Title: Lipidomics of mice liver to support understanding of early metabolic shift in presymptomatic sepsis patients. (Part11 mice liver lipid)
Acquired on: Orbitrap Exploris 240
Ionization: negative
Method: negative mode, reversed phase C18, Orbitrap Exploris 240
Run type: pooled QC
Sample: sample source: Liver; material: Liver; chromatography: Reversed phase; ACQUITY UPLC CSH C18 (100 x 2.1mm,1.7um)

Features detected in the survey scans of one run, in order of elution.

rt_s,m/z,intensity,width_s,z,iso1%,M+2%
854,819.156,2.3e5,3,-,-,-
855,1431.118,3.9e5,29,1,70,-
855,1411.212,3.0e5,3,1,119,-
855,1444.250,3.5e5,5,1,124,-
855,1163.162,3.2e5,11,-,-,-
855,1410.213,2.0e5,3,-,-,-
855,1320.261,1.8e5,7,-,-,-
856,1362.212,7.0e5,6,-,-,-
856,1364.208,5.9e5,5,-,-,-
856,1243.242,3.9e5,7,1,84,69
856,1366.200,2.2e5,7,-,-,-
856,1241.239,1.9e5,7,-,-,-
856,1181.175,1.7e5,5,-,-,-
857,893.155,9.9e5,7,1,83,70
857,1285.194,6.1e5,7,-,-,-
857,1287.191,4.2e5,12,1,62,42
857,1328.194,3.1e5,6,-,-,-
857,1242.238,2.6e5,6,-,-,-
857,1325.206,2.0e5,10,-,-,-
857,1145.204,4.0e5,4,-,-,-
857,803.105,3.7e5,9,-,-,-
857,804.106,3.5e5,10,-,-,-
857,1326.202,2.9e5,4,-,-,-
857,1147.204,1.7e5,4,-,-,-
858,1257.288,1.6e6,5,1,117,-
858,805.105,2.9e5,8,1,57,-
858,1185.326,2.6e5,3,1,91,80
858,1277.212,2.2e5,5,1,80,-
858,1481.144,1.6e5,11,1,131,-
859,1405.127,2.0e5,7,1,100,62
860,1307.276,4.7e5,5,1,130,-
861,1347.159,4.3e5,12,-,-,-
861,210.950,2.0e5,10,-,-,-
862,705.597,1.2e6,5,1,53,23
862,806.596,5.7e5,4,1,66,23
862,762.577,3.3e5,3,1,62,-
862,646.611,2.4e5,3,-,-,-
863,1421.176,5.9e5,7,1,123,-
863,1372.168,3.9e5,20,1,72,57
863,1330.211,2.7e5,3,1,84,79
863,1453.261,2.3e5,5,1,83,55
863,493.242,2.0e5,6,-,-,-
863,299.002,1.9e5,6,-,-,-
863,1383.279,1.7e5,3,1,125,-
863,718.616,1.6e5,4,-,-,-
863,256.955,1.6e5,11,-,-,-
863,734.591,5.7e5,3,1,51,-
863,1437.211,2.2e5,12,-,-,-
864,1345.161,6.1e5,12,1,88,-
864,856.688,4.5e5,5,1,52,23
864,1343.162,3.3e5,13,1,130,-
864,679.582,3.1e5,3,-,-,-
864,1348.158,2.8e5,11,1,60,-
864,1366.179,2.5e5,5,-,-,-
864,780.582,1.9e5,3,-,-,-
865,1225.225,4.8e5,4,1,68,55
865,1305.224,2.4e5,6,1,99,-
865,1301.245,3.6e5,5,1,91,96
865,1224.227,3.6e5,4,-,-,-
865,1223.225,2.3e5,6,-,-,-
866,1460.203,9.9e5,34,1,76,-
866,1254.216,3.2e5,14,1,62,-
866,1486.232,2.2e5,7,-,-,-
866,504.864,2.0e5,47,-,-,-
866,1358.282,1.7e5,10,-,-,-
866,442.894,1.6e5,13,-,-,-
867,1408.324,1.0e6,4,1,120,-
867,965.194,9.0e5,5,1,90,95
867,1396.574,6.8e5,3,-,-,-
867,1398.572,5.1e5,4,-,-,-
867,875.144,4.1e5,5,1,87,87
867,508.876,3.5e5,7,-,-,-
867,201.071,3.2e5,4,-,-,-
867,203.074,2.7e5,5,-,-,-
867,1194.233,2.5e5,4,-,-,-
867,372.901,2.4e5,7,-,-,-
867,1084.150,2.2e5,2,-,-,-
867,1472.304,2.1e5,5,-,-,-
867,294.953,2.1e5,50,-,-,-
867,1495.251,2.0e5,4,1,125,-
867,1326.194,1.9e5,12,-,-,-
867,572.852,1.8e5,55,-,-,-
867,1463.331,1.7e6,5,-,-,-
867,387.097,1.6e6,4,1,37,17
867,1356.192,1.4e6,5,-,-,-
867,1369.153,1.3e6,5,1,68,58
867,1100.273,1.2e6,4,1,84,61
867,1099.273,1.1e6,4,-,-,-
867,298.047,1.0e6,4,-,-,-
867,1421.346,9.3e5,4,1,110,-
867,1368.153,9.2e5,27,-,-,-
867,310.931,7.7e5,79,-,-,-
867,1174.292,7.6e5,4,1,79,80
867,1457.204,7.2e5,31,1,141,-
867,203.087,6.4e5,5,-,-,-
867,1173.290,6.1e5,4,-,-,-
867,299.044,5.8e5,4,-,-,-
867,1027.251,5.1e5,3,-,-,-
867,1395.122,5.0e5,3,1,123,-
867,1395.572,4.8e5,3,-,-,-
